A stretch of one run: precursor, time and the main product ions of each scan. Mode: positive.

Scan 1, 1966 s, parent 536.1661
519.1365 | 100,
518.4896 | 2,
503.1055 | 63,
415.0355 | 1,
322.0765 | 2,
299.0607 | 65,
283.0303 | 2,
281.0491 | 2,
273.8172 | 5,
204.0127 | 4

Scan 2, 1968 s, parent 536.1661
520.1373 | 42,
519.1365 | 100,
518.4915 | 3,
504.1062 | 30,
503.1055 | 58,
300.0603 | 14,
299.0606 | 68,
281.0495 | 3,
273.8172 | 4,
204.0114 | 3

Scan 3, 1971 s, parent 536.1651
520.3376 | 1,
519.1368 | 100,
503.1058 | 69,
415.0361 | 2,
322.0768 | 2,
299.0609 | 67,
281.0500 | 2,
273.8175 | 4,
239.0940 | 1,
204.0122 | 3

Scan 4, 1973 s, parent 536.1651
520.1380 | 32,
519.1370 | 100,
504.1067 | 24,
503.1061 | 58,
322.0767 | 3,
300.0608 | 12,
299.0610 | 68,
281.0502 | 2,
273.8175 | 3,
204.0132 | 3

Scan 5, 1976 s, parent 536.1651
519.1363 | 100,
503.1055 | 71,
415.0352 | 2,
322.0766 | 3,
299.0606 | 75,
283.0292 | 1,
281.0496 | 3,
273.8173 | 3,
239.0940 | 1,
204.0107 | 2

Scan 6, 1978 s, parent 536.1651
520.1375 | 22,
519.1364 | 100,
504.1061 | 19,
503.1057 | 62,
322.0767 | 2,
300.0604 | 9,
299.0607 | 69,
281.0497 | 3,
273.8170 | 2,
204.0109 | 2

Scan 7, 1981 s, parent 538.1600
521.1347 | 31,
520.1372 | 100,
505.1037 | 24,
504.1060 | 56,
503.1062 | 2,
301.0569 | 9,
300.0607 | 29,
299.0607 | 37,
273.8172 | 3,
204.0099 | 3

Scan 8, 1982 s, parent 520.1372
504.1060 | 100,
503.1068 | 3,
416.0350 | 4,
322.0758 | 2,
300.0606 | 56,
299.0606 | 64,
284.0777 | 2,
281.0486 | 2,
273.8173 | 11,
204.0127 | 9

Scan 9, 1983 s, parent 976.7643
974.0717 | 26,
941.7220 | 17,
805.5154 | 7,
645.6877 | 7,
448.3914 | 10,
323.2564 | 11,
309.2777 | 100,
307.2619 | 42,
284.0771 | 8,
273.8171 | 42

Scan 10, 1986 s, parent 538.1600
521.1346 | 22,
520.1371 | 100,
505.1036 | 17,
504.1060 | 57,
503.1057 | 2,
301.0568 | 8,
300.0608 | 29,
299.0607 | 33,
273.8170 | 3,
204.0111 | 2

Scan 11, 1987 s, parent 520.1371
504.1060 | 100,
503.1061 | 3,
416.0345 | 3,
322.0759 | 2,
300.0605 | 58,
299.0607 | 60,
282.0489 | 2,
273.8171 | 8,
239.0942 | 2,
204.0149 | 6

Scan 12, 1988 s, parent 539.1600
522.1348 | 17,
521.1349 | 100,
506.1038 | 13,
505.1039 | 53,
302.0577 | 2,
301.0572 | 25,
300.0605 | 12,
299.0608 | 23,
273.8172 | 4,
204.0101 | 3

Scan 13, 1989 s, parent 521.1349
505.1037 | 100,
448.3896 | 2,
417.0327 | 2,
301.0569 | 51,
300.0602 | 17,
299.0607 | 52,
284.0774 | 3,
283.2621 | 6,
273.8172 | 13,
204.0095 | 11

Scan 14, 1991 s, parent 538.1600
521.1344 | 17,
520.1370 | 100,
519.1379 | 2,
505.1036 | 14,
504.1059 | 59,
503.1063 | 2,
301.0568 | 6,
300.0608 | 29,
299.0607 | 32,
273.8174 | 3

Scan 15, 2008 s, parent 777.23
743.1907 | 76,
742.1923 | 100,
505.1039 | 19,
504.1065 | 50,
503.1055 | 44,
430.0880 | 24,
429.0876 | 25,
371.0999 | 24,
355.0688 | 21,
299.0609 | 40

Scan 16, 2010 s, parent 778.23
743.1913 | 38,
742.1926 | 54,
505.1043 | 38,
504.1066 | 71,
503.1062 | 74,
430.0883 | 40,
429.0875 | 56,
371.1005 | 52,
355.0690 | 48,
299.0611 | 100

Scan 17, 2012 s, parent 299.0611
299.0608 | 100,
284.0772 | 7,
273.8174 | 40,
265.8668 | 6,
265.7701 | 5,
264.1019 | 6,
252.2098 | 6,
204.0905 | 8,
204.0055 | 32,
203.9208 | 5

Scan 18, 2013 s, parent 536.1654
519.1365 | 100,
503.1056 | 72,
415.0355 | 2,
322.0764 | 2,
299.0607 | 74,
297.0817 | 1,
281.0495 | 3,
273.8172 | 3,
239.0941 | 2,
204.0042 | 2

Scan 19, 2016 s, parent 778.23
743.1917 | 33,
742.1937 | 38,
505.1048 | 33,
504.1070 | 59,
503.1066 | 75,
430.0884 | 35,
429.0878 | 60,
371.1008 | 51,
355.0693 | 48,
299.0613 | 100

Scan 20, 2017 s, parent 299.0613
299.0609 | 100,
284.0772 | 5,
273.8176 | 42,
266.2643 | 4,
264.1039 | 6,
236.9660 | 4,
204.0896 | 4,
204.0054 | 31,
203.9209 | 5,
145.0309 | 3

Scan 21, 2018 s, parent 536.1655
519.1370 | 100,
503.1060 | 73,
415.0353 | 2,
322.0767 | 2,
299.0609 | 73,
297.0823 | 1,
281.0500 | 3,
273.8175 | 3,
239.0944 | 2,
204.0049 | 2

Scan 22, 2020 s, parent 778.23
743.1919 | 34,
742.1935 | 38,
504.1070 | 57,
503.1065 | 73,
445.1192 | 34,
430.0883 | 34,
429.0878 | 56,
371.1007 | 49,
355.0692 | 47,
299.0613 | 100

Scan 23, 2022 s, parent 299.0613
299.0606 | 100,
284.0768 | 9,
273.8173 | 42,
264.1030 | 6,
257.9152 | 4,
252.2263 | 7,
204.0911 | 6,
204.0067 | 35,
203.9219 | 6,
153.8758 | 4

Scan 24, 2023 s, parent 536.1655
519.6503 | 1,
519.1365 | 100,
503.1057 | 70,
415.0360 | 2,
322.0764 | 2,
299.0607 | 70,
283.0295 | 1,
281.0497 | 3,
273.8173 | 3,
204.0052 | 2

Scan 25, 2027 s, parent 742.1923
505.1033 | 73,
504.1063 | 57,
503.1059 | 51,
430.0874 | 26,
429.0880 | 35,
301.0570 | 26,
300.0602 | 30,
299.0609 | 100,
273.8174 | 61,
204.0088 | 43

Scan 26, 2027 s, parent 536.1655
520.1376 | 34,
519.1367 | 100,
504.1064 | 25,
503.1058 | 59,
322.0767 | 2,
300.0608 | 13,
299.0609 | 69,
281.0493 | 2,
239.0946 | 2,
204.0062 | 3

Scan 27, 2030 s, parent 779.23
743.1906 | 100,
742.1929 | 31,
505.1042 | 51,
504.1064 | 25,
503.1058 | 23,
431.0847 | 22,
429.0873 | 17,
371.1002 | 21,
355.0688 | 16,
299.0609 | 31

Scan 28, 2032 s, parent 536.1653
520.1376 | 34,
519.1368 | 100,
504.1064 | 25,
503.1057 | 56,
415.0357 | 2,
322.0768 | 2,
300.0608 | 12,
299.0608 | 67,
281.0493 | 2,
204.0087 | 3

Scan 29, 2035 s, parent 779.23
743.1906 | 100,
505.1039 | 47,
504.1062 | 19,
503.1058 | 20,
447.1158 | 13,
431.0845 | 18,
429.0873 | 14,
371.1000 | 16,
355.0689 | 14,
299.0608 | 25

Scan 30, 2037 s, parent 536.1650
520.1376 | 36,
519.1368 | 100,
504.1064 | 26,
503.1058 | 57,
322.0765 | 2,
300.0608 | 13,
299.0609 | 68,
281.0494 | 2,
273.8174 | 4,
204.0084 | 3

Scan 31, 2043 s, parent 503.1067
448.3975 | 6,
415.0369 | 7,
300.0611 | 15,
299.0614 | 100,
284.0773 | 6,
273.8181 | 32,
239.0947 | 5,
204.0968 | 5,
204.0121 | 26,
203.9274 | 6

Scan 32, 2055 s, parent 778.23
743.1904 | 19,
742.1920 | 100,
504.1063 | 60,
503.1058 | 35,
430.0876 | 28,
429.0870 | 24,
372.1004 | 18,
371.1001 | 24,
355.0685 | 18,
299.0607 | 33

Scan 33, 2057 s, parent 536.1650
519.6545 | 1,
519.1365 | 100,
503.1053 | 65,
415.0347 | 2,
322.0764 | 2,
299.0606 | 66,
281.0504 | 2,
273.8171 | 5,
239.0946 | 1,
204.0124 | 4

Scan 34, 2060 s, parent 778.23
742.1919 | 100,
504.1062 | 62,
503.1056 | 33,
446.1193 | 20,
430.0878 | 26,
429.0871 | 24,
372.1003 | 18,
371.1000 | 25,
355.0687 | 18,
299.0608 | 34

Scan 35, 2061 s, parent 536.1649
519.1367 | 100,
503.1055 | 63,
415.0352 | 1,
299.0607 | 63,
283.0300 | 1,
281.0499 | 2,
273.8173 | 1,
272.3373 | 2,
239.0937 | 1,
204.0108 | 5

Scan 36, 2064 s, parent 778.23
742.1915 | 100,
504.1059 | 63,
503.1054 | 40,
446.1187 | 19,
430.0874 | 26,
429.0869 | 24,
372.1001 | 19,
371.0997 | 27,
355.0682 | 17,
299.0606 | 40

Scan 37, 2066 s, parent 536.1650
519.1364 | 100,
503.1052 | 66,
415.0336 | 1,
322.0766 | 2,
299.0605 | 63,
297.0802 | 2,
281.0488 | 3,
273.8172 | 6,
239.0940 | 1,
204.0109 | 5

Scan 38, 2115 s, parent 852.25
817.2089 | 39,
816.2112 | 56,
504.1064 | 20,
445.1186 | 19,
429.0871 | 21,
371.1002 | 21,
357.0656 | 25,
356.0691 | 58,
355.0685 | 100,
299.0609 | 30

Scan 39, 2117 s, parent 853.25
817.2087 | 79,
816.2115 | 90,
504.1065 | 22,
445.1187 | 20,
429.0873 | 19,
371.1003 | 20,
357.0657 | 35,
356.0693 | 63,
355.0686 | 100,
299.0609 | 27

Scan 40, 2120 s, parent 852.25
817.2090 | 48,
816.2114 | 73,
504.1064 | 21,
446.1193 | 18,
429.0873 | 20,
371.1003 | 20,
357.0657 | 28,
356.0692 | 64,
355.0686 | 100,
299.0610 | 28

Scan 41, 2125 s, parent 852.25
817.2089 | 66,
816.2113 | 85,
504.1064 | 18,
445.1186 | 17,
429.0873 | 18,
371.1002 | 20,
357.0656 | 32,
356.0693 | 58,
355.0686 | 100,
299.0609 | 26

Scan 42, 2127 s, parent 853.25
817.2087 | 100,
816.2115 | 35,
505.1038 | 14,
445.1186 | 12,
429.0871 | 11,
371.1001 | 14,
357.0655 | 30,
356.0692 | 32,
355.0686 | 65,
299.0609 | 16

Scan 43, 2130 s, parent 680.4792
663.4508 | 100,
645.7474 | 5,
448.4357 | 5,
284.0773 | 5,
273.8174 | 25,
265.9558 | 3,
265.8795 | 3,
264.1036 | 5,
204.0082 | 18,
203.9229 | 3

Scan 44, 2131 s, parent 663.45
645.7532 | 6,
607.3888 | 100,
551.3264 | 31,
495.2632 | 5,
284.0776 | 5,
273.8174 | 32,
264.1019 | 4,
252.2458 | 3,
204.0104 | 25,
203.9254 | 5

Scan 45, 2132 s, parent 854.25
818.2093 | 100,
817.2096 | 34,
505.1037 | 11,
371.1002 | 8,
358.0658 | 12,
357.0656 | 32,
356.0691 | 30,
355.0688 | 40,
299.0609 | 11,
273.8175 | 14

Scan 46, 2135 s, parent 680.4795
663.4504 | 100,
645.7504 | 5,
547.9363 | 3,
448.4383 | 4,
284.0770 | 4,
273.8168 | 22,
264.1034 | 3,
204.0945 | 3,
204.0107 | 17,
203.9265 | 3

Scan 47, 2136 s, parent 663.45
645.7441 | 6,
607.3882 | 100,
551.3257 | 34,
448.4321 | 4,
284.0764 | 6,
273.8172 | 30,
264.1035 | 3,
252.2135 | 4,
204.0088 | 24,
203.9234 | 4

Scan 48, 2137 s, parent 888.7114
853.6724 | 24,
645.7530 | 4,
591.4453 | 5,
324.2605 | 6,
323.2569 | 8,
310.2805 | 7,
309.2776 | 100,
307.2621 | 51,
273.8172 | 18,
264.1026 | 3

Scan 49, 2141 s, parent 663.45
645.7512 | 4,
607.3886 | 100,
551.3258 | 35,
547.8649 | 4,
495.2647 | 4,
448.4353 | 6,
284.0768 | 6,
273.8173 | 28,
204.0107 | 24,
203.9258 | 4

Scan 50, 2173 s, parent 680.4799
667.6476 | 2,
663.4506 | 100,
662.6002 | 2,
645.7932 | 4,
448.4650 | 3,
284.0775 | 3,
273.8173 | 20,
264.1019 | 3,
204.0128 | 16,
203.9279 | 3

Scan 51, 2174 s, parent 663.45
645.7928 | 5,
607.3888 | 100,
551.3262 | 30,
448.4666 | 4,
284.0761 | 4,
273.8174 | 30,
264.1035 | 5,
252.2625 | 5,
204.0145 | 22,
203.9300 | 4

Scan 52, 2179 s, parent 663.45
645.7858 | 7,
607.3883 | 100,
551.3263 | 38,
448.4641 | 5,
284.0771 | 5,
273.8164 | 7,
272.2843 | 6,
272.2080 | 5,
252.2619 | 4,
204.0139 | 23

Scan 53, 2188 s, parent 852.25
850.6415 | 38,
817.2095 | 22,
816.2112 | 100,
815.2111 | 37,
504.1064 | 20,
503.1062 | 21,
445.1185 | 19,
356.0691 | 46,
355.0687 | 94,
299.0612 | 21

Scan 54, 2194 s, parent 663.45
645.7402 | 3,
607.3890 | 100,
551.3262 | 32,
495.2649 | 3,
284.0771 | 2,
273.8174 | 15,
265.8665 | 2,
204.0980 | 2,
204.0129 | 12,
203.9285 | 2

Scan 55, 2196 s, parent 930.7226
913.6938 | 12,
645.7578 | 3,
448.4422 | 4,
411.3067 | 3,
324.2610 | 4,
323.2570 | 94,
310.2804 | 4,
309.2780 | 100,
284.0774 | 4,
273.8174 | 24

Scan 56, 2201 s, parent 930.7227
914.7040 | 3,
913.6937 | 11,
833.7901 | 4,
645.7548 | 5,
324.2607 | 4,
323.2569 | 84,
310.2804 | 4,
309.2778 | 100,
284.0766 | 4,
273.8172 | 21

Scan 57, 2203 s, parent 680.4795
664.4542 | 4,
663.4506 | 100,
645.7253 | 3,
616.8664 | 2,
448.4225 | 2,
284.0786 | 2,
273.8174 | 12,
252.2369 | 2,
204.0133 | 10,
203.9286 | 2

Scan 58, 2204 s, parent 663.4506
645.7419 | 3,
607.3885 | 100,
551.3260 | 30,
495.2651 | 3,
284.0775 | 3,
273.8182 | 4,
272.3081 | 3,
272.2859 | 4,
204.0968 | 3,
204.0127 | 14

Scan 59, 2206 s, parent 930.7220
913.6938 | 12,
645.7260 | 5,
448.4185 | 5,
324.2595 | 4,
323.2570 | 92,
309.2780 | 100,
284.0780 | 4,
273.8172 | 5,
272.2923 | 4,
271.7686 | 5

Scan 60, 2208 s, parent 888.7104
870.6707 | 12,
853.6730 | 16,
324.2603 | 16,
323.2570 | 33,
310.2813 | 23,
309.2779 | 100,
307.2622 | 33,
284.0781 | 4,
281.2459 | 5,
273.8173 | 17

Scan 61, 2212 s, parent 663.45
652.0408 | 5,
645.7589 | 6,
607.3889 | 100,
551.3264 | 44,
495.2606 | 5,
284.0778 | 6,
273.8176 | 34,
252.2490 | 5,
204.0975 | 5,
204.0133 | 25

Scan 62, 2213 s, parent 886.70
869.6705 | 17,
834.5380 | 3,
645.7368 | 4,
629.3986 | 3,
617.4354 | 3,
603.4590 | 3,
448.4297 | 3,
323.2571 | 74,
309.2781 | 100,
273.8174 | 20

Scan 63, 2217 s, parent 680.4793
663.4510 | 100,
645.7388 | 4,
472.3688 | 2,
448.4280 | 2,
284.0766 | 4,
273.8175 | 19,
252.2410 | 3,
204.0949 | 3,
204.0104 | 18,
203.9266 | 3

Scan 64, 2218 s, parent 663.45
607.3887 | 100,
551.3264 | 36,
448.4294 | 4,
284.0778 | 6,
273.8175 | 33,
264.1028 | 5,
252.2313 | 4,
204.0985 | 5,
204.0136 | 25,
203.9291 | 4

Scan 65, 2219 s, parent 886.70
869.6688 | 17,
645.7281 | 4,
617.4360 | 3,
601.4435 | 4,
585.4427 | 4,
323.2570 | 73,
309.2781 | 100,
284.0767 | 4,
273.8173 | 19,
264.1028 | 3

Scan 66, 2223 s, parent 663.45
645.7310 | 8,
607.3881 | 100,
551.3250 | 32,
448.4220 | 6,
406.8630 | 4,
284.0769 | 6,
273.8172 | 36,
264.1017 | 5,
204.0964 | 6,
204.0119 | 27

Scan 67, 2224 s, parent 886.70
869.6668 | 18,
645.7454 | 3,
629.3989 | 3,
617.4380 | 4,
585.4476 | 3,
448.4370 | 3,
323.2567 | 81,
309.2776 | 100,
284.0781 | 3,
273.8171 | 17

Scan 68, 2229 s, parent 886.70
869.6686 | 16,
645.7231 | 4,
629.3978 | 4,
617.4382 | 3,
601.4368 | 4,
448.4199 | 3,
323.2565 | 82,
309.2775 | 100,
284.0767 | 4,
273.8169 | 18

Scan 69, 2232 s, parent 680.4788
663.4507 | 100,
645.7233 | 6,
448.4162 | 5,
284.2669 | 4,
284.0768 | 7,
273.8174 | 26,
265.8961 | 3,
252.2356 | 4,
204.0977 | 5,
204.0134 | 23

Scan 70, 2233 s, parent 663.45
645.7482 | 6,
607.3881 | 100,
551.3262 | 36,
448.4350 | 5,
284.0772 | 6,
273.8170 | 33,
264.1034 | 6,
204.0987 | 4,
204.0146 | 29,
203.9292 | 5

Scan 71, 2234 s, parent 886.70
869.6673 | 18,
867.6335 | 3,
645.7137 | 3,
617.4359 | 4,
601.4415 | 3,
367.2836 | 3,
323.2569 | 80,
309.2778 | 100,
273.8174 | 4,
272.2886 | 4

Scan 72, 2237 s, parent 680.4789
663.4504 | 100,
645.7225 | 4,
448.4184 | 4,
284.0773 | 5,
273.8171 | 26,
264.1039 | 3,
252.2349 | 3,
204.0965 | 4,
204.0121 | 20,
203.9274 | 4

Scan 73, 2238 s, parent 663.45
645.7750 | 10,
607.3886 | 100,
551.3256 | 35,
448.4537 | 7,
284.0779 | 8,
273.8172 | 40,
264.1026 | 5,
252.2553 | 5,
204.0963 | 6,
204.0115 | 30

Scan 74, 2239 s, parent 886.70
869.6685 | 16,
867.6271 | 3,
645.7595 | 4,
629.3998 | 3,
601.4406 | 4,
448.4444 | 3,
323.2567 | 79,
309.2777 | 100,
284.0768 | 3,
273.8171 | 17

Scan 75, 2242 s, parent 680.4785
663.4504 | 100,
652.0768 | 4,
645.7501 | 7,
321.3509 | 3,
284.0775 | 6,
273.8171 | 30,
265.8978 | 4,
204.0987 | 4,
204.0147 | 23,
203.9303 | 6

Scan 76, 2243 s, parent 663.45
645.7524 | 6,
607.3881 | 100,
551.3256 | 41,
284.0769 | 7,
273.8163 | 12,
272.2924 | 10,
272.1137 | 6,
271.8897 | 7,
271.8658 | 6,
204.0125 | 34

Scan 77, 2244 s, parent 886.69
869.6667 | 18,
645.7445 | 3,
617.4306 | 3,
601.4446 | 3,
585.4443 | 3,
367.2823 | 3,
323.2566 | 80,
309.2776 | 100,
284.0765 | 3,
273.8171 | 15

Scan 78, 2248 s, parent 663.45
645.7408 | 9,
607.3883 | 100,
551.3251 | 34,
448.4294 | 6,
284.0771 | 8,
273.8169 | 9,
272.2890 | 10,
272.2617 | 6,
204.0174 | 33,
203.9323 | 6

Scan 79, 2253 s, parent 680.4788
663.4507 | 100,
652.0962 | 4,
645.7557 | 6,
448.4396 | 6,
284.0778 | 5,
273.8173 | 30,
264.1036 | 4,
204.0981 | 5,
204.0148 | 23,
203.9307 | 4

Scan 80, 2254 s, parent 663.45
645.7558 | 7,
607.3884 | 100,
551.3260 | 36,
448.4382 | 7,
284.0771 | 9,
273.8171 | 9,
272.2721 | 10,
204.1000 | 7,
204.0158 | 31,
203.9311 | 7

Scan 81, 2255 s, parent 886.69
869.6680 | 15,
645.7694 | 3,
601.4394 | 4,
585.4418 | 3,
448.4546 | 3,
323.2569 | 85,
309.2778 | 100,
273.8169 | 5,
272.3423 | 3,
272.3351 | 3

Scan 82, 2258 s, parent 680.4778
663.4507 | 100,
652.0946 | 4,
645.7809 | 5,
448.4597 | 5,
284.0773 | 5,
273.8174 | 25,
264.1047 | 4,
204.1005 | 5,
204.0164 | 21,
203.9322 | 4

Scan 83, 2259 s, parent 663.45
645.7695 | 8,
607.3884 | 100,
551.3257 | 34,
452.2918 | 4,
448.4498 | 5,
284.0768 | 7,
273.8174 | 38,
204.1016 | 6,
204.0165 | 29,
203.9316 | 5

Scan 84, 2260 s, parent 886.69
869.6672 | 15,
867.6285 | 4,
645.7686 | 4,
629.4005 | 4,
603.4590 | 3,
601.4387 | 4,
585.4450 | 3,
323.2567 | 78,
309.2776 | 100,
273.8171 | 16

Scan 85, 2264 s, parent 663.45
645.7859 | 8,
607.3889 | 100,
551.3267 | 37,
524.0883 | 4,
448.4590 | 9,
284.0777 | 8,
273.8173 | 42,
204.0931 | 6,
204.0084 | 33,
203.9225 | 7

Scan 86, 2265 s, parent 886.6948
869.6675 | 16,
645.7665 | 4,
617.4319 | 4,
601.4410 | 4,
585.4435 | 4,
448.4503 | 3,
323.2568 | 83,
309.2777 | 100,
284.0777 | 3,
273.8173 | 17

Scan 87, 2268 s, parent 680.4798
663.4506 | 100,
645.7427 | 6,
448.4309 | 6,
284.0782 | 6,
273.8171 | 38,
265.9370 | 4,
264.1038 | 6,
204.0924 | 5,
204.0072 | 29,
203.9232 | 5

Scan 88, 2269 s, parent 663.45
645.7211 | 11,
607.3882 | 100,
551.3258 | 26,
547.9343 | 7,
448.4186 | 9,
284.0753 | 11,
273.8173 | 60,
252.2342 | 7,
204.0913 | 8,
204.0068 | 45

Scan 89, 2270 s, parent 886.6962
869.6672 | 19,
819.5077 | 10,
750.7973 | 5,
645.7144 | 7,
448.4138 | 5,
323.2569 | 83,
309.2778 | 100,
284.0768 | 6,
273.8171 | 31,
252.2325 | 4

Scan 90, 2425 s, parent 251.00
204.0879 | 3,
204.0021 | 21,
203.9176 | 5,
174.9920 | 100,
157.0784 | 3,
126.1240 | 2,
104.1054 | 2,
98.9842 | 84,
91.8585 | 2,
81.9184 | 3

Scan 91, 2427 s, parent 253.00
238.9268 | 5,
235.0340 | 4,
211.9693 | 4,
204.0892 | 6,
204.0051 | 39,
203.9207 | 7,
176.9890 | 69,
174.9921 | 66,
120.8660 | 4,
98.9842 | 100

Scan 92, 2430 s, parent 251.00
232.2524 | 2,
204.0036 | 21,
203.9189 | 3,
177.8639 | 2,
174.9920 | 100,
100.9999 | 2,
98.9842 | 75,
95.0891 | 2,
67.0748 | 2,
55.9497 | 2

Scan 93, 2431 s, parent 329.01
284.0771 | 2,
273.8178 | 11,
252.9968 | 100,
252.2388 | 2,
252.0030 | 7,
250.9999 | 55,
204.0043 | 10,
176.9890 | 17,
174.9920 | 32,
98.9842 | 14

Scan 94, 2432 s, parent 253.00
240.1974 | 4,
204.0874 | 7,
204.0023 | 35,
203.9179 | 6,
200.7770 | 4,
176.9890 | 59,
174.9920 | 50,
99.9027 | 4,
98.9842 | 100,
63.0595 | 3

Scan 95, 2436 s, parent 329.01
273.8176 | 12,
252.9967 | 100,
252.0031 | 8,
250.9997 | 53,
204.0917 | 1,
204.0068 | 10,
203.9227 | 2,
176.9889 | 16,
174.9919 | 35,
98.9842 | 14

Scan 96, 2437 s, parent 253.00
204.0898 | 6,
204.0051 | 35,
203.9212 | 8,
197.1815 | 4,
176.9890 | 65,
174.9919 | 62,
147.0106 | 4,
100.0349 | 4,
98.9842 | 100,
59.0009 | 4

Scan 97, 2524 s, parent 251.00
246.2623 | 2,
204.0930 | 3,
204.0082 | 18,
203.9235 | 3,
193.0020 | 2,
174.9920 | 100,
143.0633 | 2,
98.9842 | 73,
74.9913 | 2,
55.9183 | 2

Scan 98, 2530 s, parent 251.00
226.9032 | 2,
219.1067 | 2,
204.0930 | 4,
204.0087 | 20,
203.9236 | 4,
186.9434 | 2,
174.9919 | 100,
129.0494 | 2,
116.9945 | 2,
98.9842 | 85

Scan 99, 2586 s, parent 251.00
224.1196 | 2,
210.0210 | 2,
204.0815 | 3,
203.9975 | 16,
203.9128 | 4,
193.0017 | 2,
189.0527 | 2,
182.8488 | 2,
174.9921 | 100,
98.9843 | 74

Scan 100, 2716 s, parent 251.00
204.1001 | 3,
204.0146 | 18,
203.9296 | 4,
174.9922 | 100,
141.9752 | 2,
138.1677 | 2,
121.1365 | 2,
111.0361 | 2,
98.9843 | 75,
86.9021 | 2

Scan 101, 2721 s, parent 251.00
248.7491 | 2,
204.0973 | 3,
204.0129 | 18,
203.9286 | 3,
193.0014 | 2,
174.9923 | 100,
136.0980 | 2,
113.9154 | 2,
98.9844 | 75,
74.0397 | 2

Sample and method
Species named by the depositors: Bacteria
MS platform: LTQ Orbitrap
Sample: medium: ISP-2 broth with sea salt; strain: isolate KP134; method: LTQ Orbitrap positive mode; material: fermentation extract (cells and resin, ethyl acetate)
Title: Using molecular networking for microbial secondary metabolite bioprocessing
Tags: Actinomycetes, Bacillus
